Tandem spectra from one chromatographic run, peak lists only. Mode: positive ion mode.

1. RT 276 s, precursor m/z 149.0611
M/Z       intensity
149.061   970
147.032   361
146.997   367
145.049   999
143.996   703
141.960   500
132.102   948
132.006   463
128.988   447
128.071   514
127.042   775
125.987   764
122.020   404
118.088   361

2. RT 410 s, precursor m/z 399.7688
M/Z       intensity
358.237   53
357.231   188
340.221   210
339.219   999
337.210   86
331.214   186
321.211   278
313.205   213
295.194   47
260.131   48
184.077   68
181.029   63
163.017   54
125.000   141
86.098    104

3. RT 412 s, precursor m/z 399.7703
M/Z       intensity
357.233   200
343.214   61
340.223   245
339.222   999
337.202   73
332.216   65
331.215   264
322.213   154
321.211   350
314.211   51
313.209   188
295.196   64
181.013   53
180.953   54
163.015   119
125.000   171
86.097    139

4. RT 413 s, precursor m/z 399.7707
M/Z       intensity
379.326   59
357.233   167
340.225   174
339.222   999
337.209   103
331.215   236
322.214   59
321.210   317
319.191   43
313.206   216
295.191   76
184.075   54
181.030   42
166.064   58
163.015   236
124.999   128
86.095    48

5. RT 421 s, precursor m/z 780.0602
M/Z       intensity
780.057   63
725.506   65
724.498   204
723.496   652
651.939   36
638.556   41
637.556   75
600.506   217
599.504   581
578.527   96
577.523   282
504.346   204
478.332   126
184.074   999
184.043   43
164.993   53
146.981   821
86.098    133

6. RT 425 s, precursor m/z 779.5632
M/Z       intensity
725.488   46
724.500   258
723.492   652
639.564   48
638.558   46
637.570   130
600.503   203
599.502   480
597.480   41
578.520   128
577.518   473
505.355   48
504.350   135
478.330   222
467.253   55
441.232   54
387.284   46
265.253   44
185.076   49
184.073   863
146.982   999
86.098    56

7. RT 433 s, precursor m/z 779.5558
M/Z       intensity
779.562   62
724.498   216
723.493   657
651.927   31
642.558   33
639.573   42
637.556   144
600.507   228
599.500   577
579.527   30
578.525   106
577.518   454
526.324   52
505.346   48
504.343   188
479.329   41
478.331   150
467.252   38
239.237   74
184.074   999
146.983   849
86.098    63

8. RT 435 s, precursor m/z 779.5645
M/Z       intensity
779.562   127
724.497   203
723.491   772
721.482   55
639.579   43
638.555   49
637.556   114
600.508   202
599.498   651
597.507   45
578.526   185
577.520   401
505.348   62
504.346   258
479.334   61
478.328   253
387.285   73
265.249   57
184.074   843
184.038   43
146.982   999
86.098    137

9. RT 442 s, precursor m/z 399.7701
M/Z       intensity
358.242   52
357.234   197
341.221   27
340.223   241
339.221   999
337.203   55
332.214   31
331.215   184
322.218   96
321.211   382
319.196   30
314.209   42
313.203   183
295.187   51
283.263   67
198.968   28
184.075   80
181.026   86
163.016   195
162.949   41
125.000   138
86.100    59

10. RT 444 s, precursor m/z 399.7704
M/Z       intensity
358.234   45
357.231   268
343.216   31
340.224   183
339.222   999
337.211   64
332.222   54
331.216   187
322.216   87
321.211   304
314.209   37
313.206   141
295.196   61
283.264   47
198.967   30
184.075   95
181.025   29
166.064   33
163.016   196
162.946   50
125.001   94
86.099    65

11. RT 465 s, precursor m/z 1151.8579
M/Z       intensity
784.570   70
783.568   277
782.568   826
780.565   32
762.594   76
761.587   212
760.585   523
758.563   34
756.546   73
753.588   67
724.499   100
723.489   217
599.495   60
578.525   36
577.518   79
504.348   33
185.077   67
184.074   999
146.982   35

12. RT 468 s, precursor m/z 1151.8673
M/Z       intensity
785.581   27
784.570   74
783.570   270
782.569   620
779.552   24
762.593   62
761.593   218
760.586   461
756.561   41
725.502   23
724.494   71
723.494   160
600.510   30
599.500   47
577.526   55
478.338   29
185.078   82
184.074   999
184.025   25
146.983   111

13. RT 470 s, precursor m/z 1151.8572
M/Z       intensity
784.570   108
783.570   331
782.568   758
762.592   72
761.589   254
760.587   610
760.480   27
758.561   31
756.554   84
754.585   31
753.584   26
724.499   67
723.493   209
599.501   63
577.518   47
478.337   30
186.080   34
184.074   999
146.982   82

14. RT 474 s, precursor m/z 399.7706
M/Z       intensity
358.234   34
357.231   215
343.216   36
340.225   203
339.221   999
337.203   42
332.222   33
331.215   216
322.215   51
321.211   376
314.207   45
313.205   159
295.194   123
224.104   23
198.971   32
184.075   82
180.959   27
166.061   28
163.015   205
125.000   142
86.097    67

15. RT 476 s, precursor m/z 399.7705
M/Z       intensity
358.236   52
357.230   187
341.231   31
340.226   226
339.220   999
337.209   36
332.218   25
331.215   214
322.213   65
321.209   367
314.211   27
313.206   193
295.195   114
198.970   28
184.075   51
181.029   36
166.062   31
164.020   25
163.017   199
125.000   149
104.107   31
86.099    81

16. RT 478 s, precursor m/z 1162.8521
M/Z       intensity
1160.845  97
1160.344  209
1159.852  244
1159.346  225
832.590   42
784.572   98
783.574   440
782.567   999
780.553   120
780.060   126
779.554   145
761.590   53
760.582   99
725.499   41
724.498   104
723.493   246
599.508   68
577.523   81
504.347   135
478.325   97
184.073   239
146.982   132

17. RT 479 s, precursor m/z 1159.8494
M/Z       intensity
1159.850  295
784.577   124
783.571   495
782.570   999
781.056   48
780.561   50
780.066   155
779.558   201
761.593   62
760.585   99
724.494   111
723.494   243
600.505   52
599.504   79
578.520   49
577.518   94
505.349   41
504.344   130
479.329   30
478.330   84
184.074   290
146.984   95

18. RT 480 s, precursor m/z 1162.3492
M/Z       intensity
1160.843  90
1160.343  241
1159.849  222
1159.346  178
784.575   173
783.570   434
782.567   999
780.558   125
780.062   118
779.560   118
760.585   57
724.501   137
723.498   232
600.504   75
599.503   102
578.520   52
577.523   86
504.347   115
478.330   117
198.090   52
184.075   225
146.982   163

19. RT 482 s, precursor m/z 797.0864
M/Z       intensity
795.560   42
794.603   49
794.560   51
783.570   35
782.565   90
773.508   53
760.589   44
739.461   30
735.494   29
723.495   34
655.559   43
654.552   127
653.551   215
649.519   28
599.501   45
577.521   29
504.353   40
478.328   37
356.303   30
185.082   54
184.074   999
146.982   79

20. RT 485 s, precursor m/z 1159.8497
M/Z       intensity
1159.844  304
1055.768  36
784.583   103
783.569   511
782.567   999
780.554   99
780.059   113
779.559   99
761.586   28
760.589   77
724.499   133
723.497   221
651.449   29
599.505   102
577.516   114
505.356   41
504.344   124
479.328   57
478.330   94
198.090   36
184.074   187
146.981   107

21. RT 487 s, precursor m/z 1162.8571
M/Z       intensity
1161.355  66
1160.855  123
1160.344  199
1159.847  221
1159.348  222
784.577   185
783.573   442
782.567   999
780.557   67
780.064   117
779.557   112
760.588   56
724.495   120
723.493   239
651.943   56
651.435   55
599.499   126
577.517   68
504.344   191
478.329   137
184.074   169
146.982   154

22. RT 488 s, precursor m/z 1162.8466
M/Z       intensity
1160.855  99
1160.349  182
1159.844  230
1159.342  128
784.568   143
783.571   414
782.568   999
780.557   86
780.057   91
779.550   135
760.585   79
724.496   120
723.497   198
600.508   52
599.500   105
578.529   34
577.520   79
504.341   71
479.336   45
478.329   84
184.074   178
146.981   187

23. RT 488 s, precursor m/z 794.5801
M/Z       intensity
794.572   66
782.569   46
760.581   25
735.507   34
723.500   43
655.557   32
654.551   81
653.551   219
650.523   24
649.524   43
612.500   22
577.517   44
504.344   58
478.332   31
185.078   61
184.074   999
162.956   21
146.983   108
86.096    23

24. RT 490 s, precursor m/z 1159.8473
M/Z       intensity
1159.849  250
784.573   170
783.570   498
782.568   999
781.571   45
780.563   118
780.065   154
779.554   168
761.596   51
760.582   105
724.500   71
723.494   280
651.444   52
600.503   53
599.508   107
578.522   42
577.522   92
504.345   133
479.338   58
478.336   91
184.075   308
146.981   124

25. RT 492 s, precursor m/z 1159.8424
M/Z       intensity
1159.846  251
784.575   103
783.572   460
782.567   999
782.475   58
781.060   43
780.564   64
780.070   90
779.558   127
761.580   57
760.589   87
724.500   77
723.494   220
600.503   51
599.504   108
578.513   35
577.519   75
505.345   72
504.347   101
478.328   111
184.074   305
146.980   138

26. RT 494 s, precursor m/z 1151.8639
M/Z       intensity
784.569   73
783.568   267
782.567   709
762.584   68
761.587   228
760.586   499
756.551   38
725.502   24
724.504   77
723.494   200
600.515   29
599.498   82
577.526   30
504.343   20
198.089   29
185.076   54
184.074   999
146.982   112

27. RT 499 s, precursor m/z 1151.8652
M/Z       intensity
784.580   69
783.568   246
782.566   669
762.588   64
761.590   200
760.584   413
756.549   38
724.493   77
723.497   133
600.501   24
599.502   78
577.525   23
185.078   60
184.074   999
146.982   80

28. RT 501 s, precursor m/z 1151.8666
M/Z       intensity
784.572   84
783.572   310
782.569   749
774.599   23
763.594   23
762.590   56
761.592   311
760.584   539
725.493   25
724.495   80
723.494   129
600.506   49
599.502   74
578.524   25
577.525   43
478.331   20
185.077   70
184.074   999
146.983   115
124.999   21

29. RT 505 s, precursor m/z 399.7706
M/Z       intensity
358.234   41
357.231   261
343.218   38
341.227   25
340.225   124
339.221   999
337.202   25
332.229   33
331.216   149
322.213   89
321.211   297
314.206   31
313.205   122
295.194   89
198.966   23
184.074   89
181.028   25
180.959   43
163.016   155
125.000   151
95.086    27
86.098    75

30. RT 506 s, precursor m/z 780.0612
M/Z       intensity
725.500   48
724.496   260
723.494   811
639.568   26
637.558   35
601.504   26
600.504   187
599.501   677
579.523   24
578.522   148
577.520   439
505.347   23
504.345   78
478.330   78
467.253   53
441.237   39
265.254   27
239.241   29
184.074   446
164.993   40
146.982   999
86.097    69

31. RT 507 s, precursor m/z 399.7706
M/Z       intensity
358.237   41
357.233   235
341.230   41
340.226   235
339.221   999
337.206   27
332.222   43
331.218   210
322.214   130
321.211   381
319.193   27
314.215   49
313.203   177
296.199   31
295.199   95
198.969   55
184.076   83
181.028   64
180.957   62
163.016   197
125.000   116
86.100    68

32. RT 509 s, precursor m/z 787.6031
M/Z       intensity
787.604   21
785.586   80
784.576   205
783.571   58
726.502   21
725.498   96
724.494   53
601.507   74
600.508   67
579.526   48
578.527   60
577.519   27
504.344   45
478.328   25
185.077   69
184.074   999
146.982   201

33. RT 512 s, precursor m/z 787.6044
M/Z       intensity
787.605   22
785.578   80
784.577   217
783.573   55
725.497   102
724.499   67
602.514   21
601.508   81
600.507   80
579.525   53
578.524   56
577.521   29
504.348   45
478.327   23
185.077   65
184.074   999
146.983   171
86.097    27

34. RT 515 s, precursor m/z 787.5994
M/Z       intensity
787.604   44
785.585   72
784.574   243
783.570   71
726.505   25
725.499   106
724.499   58
601.510   78
600.502   72
599.500   22
579.525   56
578.522   75
577.521   28
504.347   50
478.329   39
185.077   67
184.074   999
146.983   218

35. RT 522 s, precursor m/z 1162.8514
M/Z       intensity
1160.856  76
1160.345  122
1159.846  158
1159.343  115
784.574   108
783.569   353
782.569   999
780.562   61
780.059   66
779.558   116
761.608   38
760.586   84
724.491   79
723.492   230
600.507   37
599.498   96
577.518   93
505.352   41
504.346   112
478.329   57
184.073   215
146.983   124

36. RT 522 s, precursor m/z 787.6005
M/Z       intensity
787.597   33
785.581   63
784.574   251
783.573   78
725.500   125
724.495   91
601.510   86
600.506   69
599.504   20
579.526   59
578.522   66
577.517   27
504.348   72
478.332   32
185.077   52
184.074   999
148.987   21
146.983   207
125.002   21
86.097    38

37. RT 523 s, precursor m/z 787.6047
M/Z       intensity
787.601   28
785.581   77
784.572   224
783.568   61
726.503   26
725.499   90
724.498   56
601.509   99
600.507   78
579.525   44
578.522   61
577.515   21
504.341   52
478.327   37
185.077   49
184.074   999
146.982   191

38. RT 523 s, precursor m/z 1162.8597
M/Z       intensity
1160.859  53
1160.351  138
1159.852  240
1159.346  129
784.574   105
783.568   514
782.568   999
780.568   51
780.062   85
779.561   129
760.578   81
724.501   119
723.493   285
600.505   49
599.502   108
577.512   81
505.346   41
504.344   80
479.334   49
478.324   108
184.076   259
146.981   182

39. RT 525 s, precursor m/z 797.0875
M/Z       intensity
794.600   40
783.558   22
782.569   103
773.503   45
760.583   40
740.472   26
739.465   64
735.483   24
724.502   34
723.499   22
655.558   53
654.558   66
653.549   132
650.515   25
649.522   32
627.535   21
599.480   30
577.518   25
185.077   76
184.074   999
162.957   74
146.983   110

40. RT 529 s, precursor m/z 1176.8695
M/Z       intensity
834.586   29
833.586   124
832.581   248
811.604   74
810.604   212
784.573   37
783.575   255
782.566   505
774.510   43
773.509   66
763.605   33
762.591   55
761.588   159
761.515   27
760.585   443
724.499   71
723.489   103
649.516   38
599.502   75
185.075   55
184.074   999
146.982   118

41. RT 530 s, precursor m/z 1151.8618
M/Z       intensity
784.572   120
783.569   332
782.569   759
762.591   76
761.589   240
760.586   567
724.498   62
723.493   149
600.505   35
599.502   87
577.516   34
185.079   57
184.074   999
146.984   110

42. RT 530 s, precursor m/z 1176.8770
M/Z       intensity
834.594   38
833.583   79
832.581   188
811.608   54
810.601   109
784.575   87
783.572   197
782.570   510
782.489   32
774.508   37
773.507   47
762.591   39
761.599   104
760.586   362
724.496   76
723.496   138
649.518   48
600.504   35
599.503   64
185.077   53
184.074   999
146.982   77

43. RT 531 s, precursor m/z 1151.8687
M/Z       intensity
784.576   84
783.573   302
782.567   643
762.592   58
761.591   237
760.584   518
724.496   75
723.496   150
600.501   27
599.504   95
577.519   26
185.075   51
184.074   999
146.983   74

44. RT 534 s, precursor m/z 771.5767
M/Z       intensity
761.593   38
760.584   86
724.495   29
723.496   55
631.559   26
630.554   103
629.549   317
628.540   20
627.531   26
600.506   21
599.503   55
577.514   37
341.307   31
185.078   57
184.074   999
146.983   76
86.098    20

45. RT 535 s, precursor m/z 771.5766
M/Z       intensity
761.593   48
760.586   101
724.499   39
723.494   63
631.558   30
630.555   124
629.552   352
628.536   21
627.533   31
600.506   37
599.502   43
577.521   38
341.305   28
185.079   60
184.074   999
146.982   111
86.099    22

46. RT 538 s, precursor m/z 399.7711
M/Z       intensity
357.235   183
340.225   189
339.221   999
331.220   183
322.216   79
321.211   238
313.204   245
184.075   121
166.064   60
163.018   145
125.001   94
86.096    54

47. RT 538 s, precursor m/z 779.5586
M/Z       intensity
725.500   37
724.497   246
723.494   793
639.569   22
601.509   40
600.505   187
599.502   687
579.527   27
578.522   127
577.520   412
504.347   34
478.330   33
467.253   48
265.254   29
239.237   24
184.074   173
164.993   27
146.982   999
86.098    63

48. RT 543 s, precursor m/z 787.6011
M/Z       intensity
787.605   42
785.577   42
784.575   159
783.572   53
725.500   73
724.498   39
601.506   54
600.506   62
579.526   45
578.524   43
577.518   23
504.345   80
478.329   44
185.076   63
184.074   999
146.982   158
86.098    22

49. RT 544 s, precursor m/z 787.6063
M/Z       intensity
787.606   44
785.583   43
784.575   151
783.570   63
725.500   71
724.496   60
601.510   65
600.504   56
579.527   41
578.523   51
577.517   24
505.346   22
504.344   57
478.329   38
185.077   56
184.074   999
146.982   157
86.098    20

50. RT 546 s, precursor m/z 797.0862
M/Z       intensity
794.611   30
794.573   29
783.569   49
782.558   85
773.499   41
761.589   37
760.579   54
740.479   42
739.459   73
724.499   29
723.494   48
655.574   25
654.553   99
653.548   183
650.530   27
649.522   63
577.517   52
185.076   91
184.074   999
162.956   48
146.984   103

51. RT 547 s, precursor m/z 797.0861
M/Z       intensity
794.596   43
783.577   32
782.562   67
760.589   61
740.460   26
739.466   82
723.493   38
656.572   32
655.558   62
654.553   65
653.551   196
652.529   50
650.524   44
649.531   28
599.505   47
577.519   25
504.342   25
341.299   25
185.075   61
184.074   999
162.957   91
146.985   43

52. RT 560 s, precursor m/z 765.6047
M/Z       intensity
763.595   35
762.592   142
761.591   23
186.079   108
185.077   261
184.074   999
125.000   20

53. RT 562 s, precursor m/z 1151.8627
M/Z       intensity
784.575   99
783.571   325
782.567   750
762.590   66
761.588   271
760.585   534
724.497   68
723.496   145
600.504   28
599.500   78
577.523   38
185.077   60
184.074   999
146.982   87

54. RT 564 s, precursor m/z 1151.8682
M/Z       intensity
784.572   100
783.570   322
782.567   724
762.592   59
761.587   242
760.585   495
725.502   22
724.498   75
723.496   174
600.501   31
599.502   78
577.520   37
185.078   59
184.074   999
146.983   102

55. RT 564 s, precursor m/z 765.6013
M/Z       intensity
763.596   30
762.593   125
761.589   28
186.079   99
185.077   251
184.074   999
125.001   25

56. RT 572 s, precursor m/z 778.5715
M/Z       intensity
725.496   22
724.496   249
723.494   845
600.504   200
599.502   685
578.523   124
577.521   418
526.328   20
504.346   29
467.254   52
441.237   23
387.289   46
265.251   29
239.238   26
184.074   132
164.992   35
146.982   999
86.097    79

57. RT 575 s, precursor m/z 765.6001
M/Z       intensity
763.596   30
762.593   123
761.590   27
186.079   102
185.077   250
184.074   999
125.001   26

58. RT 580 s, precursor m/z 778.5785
M/Z       intensity
724.497   239
723.493   796
600.504   201
599.501   738
578.521   119
577.521   431
526.326   20
467.254   56
441.238   26
392.294   33
388.294   42
387.290   157
307.298   23
265.255   24
239.238   32
184.074   134
164.993   34
146.982   999
86.098    49

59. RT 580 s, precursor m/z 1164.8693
M/Z       intensity
810.586   30
809.584   61
808.581   139
787.615   48
786.603   116
784.574   159
783.571   479
782.567   999
761.585   121
760.585   303
749.515   34
725.507   32
724.496   102
723.493   187
600.501   34
599.497   109
577.514   77
504.349   99
478.330   40
185.076   35
184.074   780
146.983   148

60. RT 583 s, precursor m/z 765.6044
M/Z       intensity
763.595   33
762.592   139
186.079   106
185.077   263
184.074   999
125.000   22

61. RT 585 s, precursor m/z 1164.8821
M/Z       intensity
809.584   86
808.587   196
787.610   77
786.602   167
785.574   39
784.570   94
783.570   486
782.568   973
761.591   160
760.585   397
749.509   43
724.499   108
723.495   252
600.506   54
599.502   113
578.521   40
577.519   71
504.349   65
478.330   39
185.076   43
184.073   999
146.982   190

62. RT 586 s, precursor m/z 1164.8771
M/Z       intensity
809.584   84
808.586   198
787.607   87
786.600   129
785.569   38
784.572   112
783.573   439
782.567   899
762.592   49
761.592   197
760.584   354
749.508   43
724.497   94
723.491   232
600.510   55
599.502   104
577.521   70
504.348   61
478.328   38
185.079   57
184.074   999
146.982   139

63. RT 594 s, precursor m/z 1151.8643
M/Z       intensity
784.570   79
783.572   320
782.568   667
762.592   60
761.588   218
760.585   489
724.499   75
723.494   147
600.500   33
599.504   73
577.521   25
185.078   44
184.074   999
146.981   94
86.099    21

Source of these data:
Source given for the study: food fermentation metagenome
Mass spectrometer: maXis
Preparation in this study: Standard ethanol extraction of foods; C18 reversed-phase UHPLC on Bruker maXis Impact QTOF, positive polarity data-dependent MS/MS.
Extract: ethanol
Method: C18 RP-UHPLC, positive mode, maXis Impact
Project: GFOP - Food - Plate6 chocolate tea egg
